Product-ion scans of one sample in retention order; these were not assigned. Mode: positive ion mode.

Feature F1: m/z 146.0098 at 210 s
72.9917|129
98.0092|46
106.9974|191
116.0071|999
121.9674|59
122.9950|166
124.9914|129
125.0106|257
128.0232|82
129.0622|44
134.9175|51
134.9984|86

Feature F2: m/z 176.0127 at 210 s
106.9998|156
116.0055|999
125.0099|465
137.0022|208
146.0084|639
158.0017|78
161.0466|44

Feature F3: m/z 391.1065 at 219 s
119.0867|213
126.9884|123
145.0289|150
149.0228|117
153.0537|105
177.0543|999
179.0333|162
193.0072|96
197.0481|711
199.0309|312
215.0543|951
217.0430|165
232.9482|132
239.1326|234
300.9672|174
341.7307|90
345.0912|219
373.0982|816

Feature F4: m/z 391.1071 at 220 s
133.1065|114
165.0936|126
177.0558|999
179.0333|94
181.1568|100
197.0411|674
199.0294|189
211.1705|85
215.0591|75
235.0586|134
345.0926|442
348.1288|79
373.0868|804

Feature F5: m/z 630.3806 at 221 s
86.0941|212
183.1515|280
184.0714|47
211.1404|330
260.8201|104
265.1236|69
322.8428|97
324.2294|999
325.2367|67
409.2803|117

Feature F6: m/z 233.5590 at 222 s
143.0083|122
147.0396|80
151.1757|69
161.0171|60
161.0549|52
177.0531|999
178.0532|63
179.1584|67
185.0108|164
231.0136|65

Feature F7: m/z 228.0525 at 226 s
91.0565|51
129.0378|106
134.9789|263
135.0348|47
147.0844|71
150.0339|458
159.0411|999
165.0909|193
180.0401|420
189.0414|64
212.9936|110

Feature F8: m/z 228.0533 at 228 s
79.0217|50
116.9661|44
129.0397|49
134.9782|101
141.0279|47
145.9281|48
145.9497|49
150.0335|624
151.0805|60
159.0397|999
165.0921|347
166.1042|50
180.0377|471
186.9534|78
189.0401|42
193.0544|42
204.9632|69
212.9964|113

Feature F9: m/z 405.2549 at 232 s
83.0877|40
93.0699|165
111.0822|236
125.0592|181
143.0707|432
149.1007|57
167.1079|839
185.1169|999
203.1294|430

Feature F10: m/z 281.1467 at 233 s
67.0529|56
71.0618|53
91.0525|47
93.0705|49
97.0650|43
111.0799|392
111.0969|58
121.0992|107
123.0832|47
143.0689|267
149.1055|47
167.1064|999
185.1182|436
203.1286|237
217.1927|51

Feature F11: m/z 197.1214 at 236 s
93.0738|47
105.0717|27
107.0850|105
133.1005|101
135.1175|195
161.0961|186
179.1070|622
197.1179|999

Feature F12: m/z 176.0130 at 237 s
97.9934|91
106.9984|198
116.0054|999
125.0082|233
137.0019|110
146.0068|717
155.0109|74
158.0052|101

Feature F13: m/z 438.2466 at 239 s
119.0476|77
129.1432|133
135.0583|82
147.0446|970
148.0584|102
204.0997|999
218.1202|166
275.1719|162
287.1015|42
291.8772|70
292.2033|947
295.1841|92
318.1698|68
356.9856|95

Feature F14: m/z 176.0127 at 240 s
106.9986|227
116.0054|999
116.9736|48
125.0118|299
134.9890|40
137.0022|112
146.0066|627
146.0326|73
158.0063|113
176.0138|43

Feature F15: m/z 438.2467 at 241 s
91.0561|67
112.1238|73
119.0508|240
137.0523|51
146.1656|95
147.0435|649
194.9811|83
203.1564|55
204.1014|999
204.1383|143
218.1203|77
221.1060|62
221.1267|51
275.1763|71
292.2021|789
328.0458|43
377.1150|72
421.2168|75

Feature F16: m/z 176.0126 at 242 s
107.0000|202
115.9606|52
116.0049|999
117.0023|60
117.9979|49
125.0103|461
137.0023|122
146.0077|700
158.0053|44

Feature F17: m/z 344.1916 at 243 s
136.0744|40
151.0741|141
175.0742|207
192.1017|999

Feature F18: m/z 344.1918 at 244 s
151.0760|48
175.0815|62
192.1025|999
192.1310|56
313.1549|121

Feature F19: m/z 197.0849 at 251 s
123.0433|999
123.0776|64
133.1081|64
135.1200|59
137.0625|304
151.0755|40
165.0543|406
179.1118|64
197.0836|45

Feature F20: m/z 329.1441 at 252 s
123.0432|89
131.0505|64
145.0658|294
149.0588|468
151.0739|48
163.0758|999
251.1234|47
251.1449|42

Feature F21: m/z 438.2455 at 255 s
119.0431|84
129.1389|48
147.0450|622
148.0536|44
155.1214|60
157.1358|52
164.0683|53
197.8731|50
204.1031|742
218.1149|76
221.1268|113
275.1869|73
287.3003|51
292.2032|590
293.2168|47
318.1876|48
421.2022|59
438.2396|999

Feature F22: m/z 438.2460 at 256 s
137.0615|216
145.9158|75
147.0433|594
174.0964|104
204.1018|999
218.1145|187
275.1782|193
292.1421|131
292.2069|723
293.2133|129
321.8502|110
347.2092|69
375.1874|87
420.2228|307

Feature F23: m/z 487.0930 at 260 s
185.0407|999
324.0468|594
325.0320|999
326.0901|329

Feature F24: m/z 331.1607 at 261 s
91.0541|106
137.0583|555
149.0600|181
151.0778|820
161.0605|184
163.0726|189
189.0905|552
207.1007|136
225.0935|142
227.1045|233
249.0922|165
253.0869|202
253.1270|481
255.1008|581
281.1142|154
285.1121|410
287.1266|999
313.1412|250

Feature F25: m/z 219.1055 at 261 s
95.0890|118
131.0866|78
140.9972|186
147.0418|183
151.0827|116
159.0032|273
159.0805|139
159.1206|87
174.0676|186
174.9499|96
177.1311|111
189.0908|155
191.1172|87
196.0875|93
199.0829|104
201.0063|185
201.0884|242
219.1017|999

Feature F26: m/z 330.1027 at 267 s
73.0290|190
81.0328|164
98.9738|150
99.0433|999
100.0486|304
111.0403|164
134.9913|143
151.0436|152
155.0100|169
197.0100|119
215.0297|112
223.0553|155
227.0965|397
272.0769|276
281.0740|109
294.2831|109
317.0486|357
318.0882|131

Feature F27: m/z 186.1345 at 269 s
61.0097|59
75.0259|87
77.0060|59
79.0198|45
84.0525|50
85.9641|51
103.0695|41
113.8671|52
116.9553|48
127.0911|267
132.9596|54
145.1027|610
145.1317|55
145.9543|42
154.0561|75
163.1157|999
172.1061|48
181.1274|127

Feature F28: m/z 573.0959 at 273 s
120.1585|138
227.0513|196
271.0363|868
272.0428|167
324.0222|102
325.0320|999
326.0363|123
366.0527|185
491.5553|98
520.5974|123
529.0950|458
530.6831|178

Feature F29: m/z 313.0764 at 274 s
160.0506|124
223.0795|122
233.0592|42
251.0709|577
269.0805|999
295.0599|573

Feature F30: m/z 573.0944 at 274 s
207.0339|344
211.0981|507
223.9141|531
231.1403|351
250.0816|359
324.0280|999
529.1685|258

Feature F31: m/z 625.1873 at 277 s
121.0272|100
123.0065|67
135.0435|124
139.0420|170
149.0219|225
153.0558|213
155.0330|102
163.0406|101
167.0328|167
167.0730|62
177.0564|90
181.0488|999
191.0346|186
209.0439|94
223.0587|755
403.1024|221
449.1043|82
463.1257|72

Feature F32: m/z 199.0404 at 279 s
84.9589|502
116.9766|331
126.9704|331
129.0847|270
158.0049|999
161.0043|392
162.9372|325
162.9778|172
163.0793|294
163.1428|178
167.0661|263
181.1567|190
184.9597|227

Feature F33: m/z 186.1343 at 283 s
61.0074|55
73.9083|45
75.0265|109
85.0469|46
89.0407|79
99.0657|92
105.9338|51
107.0509|74
121.0690|46
125.0648|44
127.0941|350
145.1034|566
163.1153|999
181.1241|119

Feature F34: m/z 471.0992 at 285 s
87.0439|567
185.0506|999
247.0576|879
296.0937|336
309.0434|903
345.0536|407
347.0356|367

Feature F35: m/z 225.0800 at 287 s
112.0945|60
121.0996|61
123.0786|54
126.9638|61
131.0527|85
147.0685|88
158.0318|84
165.0119|78
179.0745|143
207.0649|999
225.0784|381

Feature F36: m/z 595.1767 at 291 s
73.0274|126
87.0457|156
136.9780|80
271.0646|206
272.0659|90
273.0769|173
313.0715|999
313.1092|86
314.0667|78
337.0746|88
361.0726|85
367.0768|73
397.0941|304
415.0912|136
415.1196|176
433.1174|584
504.1257|98
595.1680|639

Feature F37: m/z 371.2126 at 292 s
54.0090|51
95.0484|48
121.1150|52
122.0773|52
132.9987|58
133.1022|999
135.0835|108
135.1116|46
137.0940|486
139.1175|47
144.1064|52
145.1032|49
149.1352|88
150.1412|61
151.1098|46
191.1406|911
209.1538|144
258.1560|62

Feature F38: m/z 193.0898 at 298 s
56.9674|61
93.0685|72
107.0838|41
119.0846|152
137.0991|71
151.0760|999
152.0373|61
152.9456|73
157.1036|75
165.0528|56
165.1141|68
169.9849|68

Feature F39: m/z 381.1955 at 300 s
175.0080|102
187.0066|116
211.0261|121
229.0412|344
235.1684|104
243.0500|481
249.0739|100
261.0647|425
275.1635|125
279.0816|146
279.1380|118
303.0587|999
305.0609|107
319.1894|181
321.0698|399
337.1967|142
353.0980|109
377.9924|118

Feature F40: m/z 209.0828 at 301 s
79.0217|174
93.0397|281
95.0503|181
121.0581|131
121.0734|131
141.0562|114
146.1154|124
146.9480|114
149.0588|999
152.9972|135
163.0784|324
166.0580|220
173.0961|206
175.0790|192
177.0540|359
191.0697|320
191.1064|188
201.0965|295

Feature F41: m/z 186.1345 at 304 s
48.9402|43
54.0397|43
61.0113|112
61.0215|73
75.0262|211
78.9899|47
79.0218|143
83.0858|40
89.0414|144
99.0602|107
127.0934|399
145.1038|617
163.1145|999
163.1375|161
164.1155|60
181.1257|173
186.1350|57

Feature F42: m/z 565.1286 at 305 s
97.0279|102
99.0485|63
101.0233|94
119.0358|128
173.0440|108
303.0486|999
449.1066|42

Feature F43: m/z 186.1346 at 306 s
61.0099|59
75.0270|100
79.0213|97
89.0434|53
99.0654|53
127.0950|624
145.1046|517
163.1157|999
181.1220|61
186.1355|128

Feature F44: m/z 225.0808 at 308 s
179.0712|695
181.0868|78
207.0659|999

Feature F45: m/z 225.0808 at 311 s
179.0708|686
181.0887|76
207.0658|999

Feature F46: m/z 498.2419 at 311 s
181.0863|634
223.0979|392
241.1068|999

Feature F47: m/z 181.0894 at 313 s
79.0534|105
91.0581|128
101.0029|323
103.0017|194
116.0069|105
120.0561|103
121.0711|103
134.1082|116
148.9305|115
149.0357|472
158.0466|559
162.0428|150
162.9719|393
163.0398|999
163.0712|268
166.0744|296
167.0486|871
179.0572|116

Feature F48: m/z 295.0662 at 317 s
74.0040|80
97.0687|201
101.0001|392
111.0802|115
121.0973|131
123.0432|115
157.0860|90
163.0402|225
217.0476|999
263.1301|98

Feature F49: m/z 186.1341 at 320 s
61.0101|114
75.0290|95
79.0256|70
89.0442|165
93.0375|64
127.0928|410
145.1040|746
163.0384|59
163.1144|999
181.1244|78
186.1321|154

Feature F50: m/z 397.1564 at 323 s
155.0634|43
165.0546|999
169.0494|42
183.0646|236
189.0936|61
197.0832|168
231.0713|45
233.0879|60
245.0737|42
271.0949|44
289.1080|100
333.0962|178

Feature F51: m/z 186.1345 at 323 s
61.0172|46
75.0241|46
79.0187|58
89.0415|50
93.0339|42
99.0613|104
127.0939|573
145.1040|560
163.1141|999
181.1251|143

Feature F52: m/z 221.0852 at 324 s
77.0897|131
129.9761|138
135.0468|147
147.0418|138
162.0666|246
163.0365|532
167.0455|163
175.0578|161
176.0501|258
178.0639|364
180.9828|154
183.0909|140
190.0605|942
191.0318|431
191.0696|251
192.0390|157
193.0848|999
206.0588|803

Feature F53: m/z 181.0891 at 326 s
79.0207|45
84.9625|20
92.8920|19
101.0028|107
103.0008|52
121.0470|20
128.0141|21
135.0445|19
136.0514|33
136.9837|25
148.0439|21
151.0775|224
153.0890|25
158.0452|46
162.9700|30
163.0393|90
167.0404|20
181.0861|999

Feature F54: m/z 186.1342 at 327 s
61.0106|100
75.0270|80
77.0045|70
89.0431|66
99.0618|95
103.0582|47
107.0511|47
115.0611|42
121.0665|43
127.0934|434
145.1042|531
163.1142|999
181.1281|136

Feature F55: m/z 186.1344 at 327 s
61.0107|88
75.0253|86
79.0213|86
89.0402|65
93.0359|50
99.0631|58
107.0523|64
127.0926|370
145.1053|682
163.1155|999
181.1266|56
186.1317|212

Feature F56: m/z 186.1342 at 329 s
75.0265|78
79.0240|46
89.0409|42
95.0070|43
117.0731|67
127.0932|373
135.0828|42
145.1040|534
163.1144|999
181.1228|140

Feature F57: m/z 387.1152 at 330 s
253.0858|140
271.0981|119
283.0973|82
299.0906|75
323.0917|46
327.0862|999
341.1006|42
369.0979|115

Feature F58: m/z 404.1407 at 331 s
253.0832|60
299.0926|88
323.0927|42
325.1089|65
327.0856|999
327.1396|50
341.1001|49
369.0973|280
387.1041|314

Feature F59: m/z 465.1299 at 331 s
79.0216|69
87.1032|86
121.0273|71
135.0907|61
141.0962|46
199.0662|76
221.0559|64
227.0604|59
253.0856|141
271.0994|44
309.0840|68
323.0748|43
325.1098|88
327.0854|999
341.1091|63
343.1125|94
369.0935|182
387.0993|367

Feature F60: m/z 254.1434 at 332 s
87.0438|40
108.0801|66
136.0755|194
148.0758|86
176.0716|40
176.1069|398
194.1172|541
204.1023|282
208.1357|79
222.1123|999

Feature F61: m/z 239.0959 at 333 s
71.0835|106
95.0832|100
105.0650|59
138.9884|48
162.9677|71
179.1449|65
191.0349|78
192.0804|87
193.0817|48
193.9334|77
194.1162|77
203.1849|85
221.0826|999

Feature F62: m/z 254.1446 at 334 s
108.0800|49
136.0751|147
176.1073|319
194.1178|514
204.1018|251
208.1340|67
222.1133|999

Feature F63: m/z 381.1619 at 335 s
107.0492|207
125.0592|55
135.0439|175
139.0750|92
153.0552|839
165.0550|999
167.0705|67
197.0824|45
205.0862|122
245.1176|89
271.0958|65
273.1117|185
305.1388|57
317.1025|110
349.1275|132

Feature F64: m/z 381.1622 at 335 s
107.0491|179
125.0591|45
135.0439|156
139.0759|108
153.0548|886
165.0550|999
167.0716|75
197.0814|47
205.0862|79
245.1160|98
271.0966|54
273.1128|250
305.1372|79
317.1026|143
349.1264|185

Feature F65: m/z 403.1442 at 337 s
217.0478|119
218.0553|999
219.0641|49
371.1067|68

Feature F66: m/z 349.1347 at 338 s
47.0180|64
79.0526|141
82.9245|87
107.0514|354
135.0439|190
147.0853|68
153.0192|97
153.0570|514
153.0782|54
165.0543|999
167.0738|68
200.0771|74
205.0879|139
227.1114|55
271.1077|101
273.1089|95
309.1155|80
317.1061|229

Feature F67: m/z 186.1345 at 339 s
61.0097|48
75.0271|139
77.0037|71
79.0213|67
89.0408|61
93.0369|49
99.0612|73
127.0934|294
145.1043|658
163.1155|999
181.1235|83
186.1311|165

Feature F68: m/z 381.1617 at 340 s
107.0493|135
125.0580|40
135.0429|61
139.0759|56
153.0547|653
165.0540|999
167.0714|103
197.0813|71
245.1138|106
273.1124|159
317.0997|99
349.1286|119

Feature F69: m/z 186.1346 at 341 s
61.0126|104
75.0255|59
79.0199|53
99.0605|119
127.0952|346
145.1048|723
163.1154|999
181.1251|69

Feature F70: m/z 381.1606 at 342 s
103.1281|65
107.0490|173
111.0781|48
125.0605|197
139.0788|112
153.0527|824
165.0551|999
167.0651|89
185.0787|57
197.0763|125
205.0817|120
217.0957|47
245.1139|235
271.1028|56
273.1098|356
305.1401|187
317.0999|182
350.1344|47

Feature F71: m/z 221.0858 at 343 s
147.0475|60
149.0628|142
160.0516|47
161.0577|62
162.0682|304
163.0385|205
176.0480|87
177.0537|83
178.0620|310
189.0573|75
190.0629|999
191.0349|415
191.0706|115
193.0873|780
206.0586|557

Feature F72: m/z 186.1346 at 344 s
75.0270|128
79.0222|53
93.0378|51
99.0621|91
101.0407|42
121.0655|53
127.0945|490
145.1047|568
163.1151|999
181.1270|112
186.1308|115

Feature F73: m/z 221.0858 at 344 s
97.9927|52
119.0471|54
147.0455|94
149.0577|57
160.0482|49
161.0598|86
162.0676|245
163.0400|149
175.0409|58
176.0474|63
177.0548|91
178.0631|287
189.0551|104
190.0629|999
191.0348|456
191.0727|80
193.0871|781
206.0579|594

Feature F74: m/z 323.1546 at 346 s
83.0821|59
121.0640|163
135.0431|266
138.0690|50
139.0741|999
153.0544|86
162.9550|56
165.0563|141
166.9865|66
169.1073|49
175.0746|107
191.0651|53
199.1129|127
227.1126|56
245.1242|120
273.1138|445
277.1620|49
281.1327|116

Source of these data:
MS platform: Maxis II HD Bruker q-TOF
Run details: material: NIH natural products library plate 15; method: filtering window 0.5 Da
Project: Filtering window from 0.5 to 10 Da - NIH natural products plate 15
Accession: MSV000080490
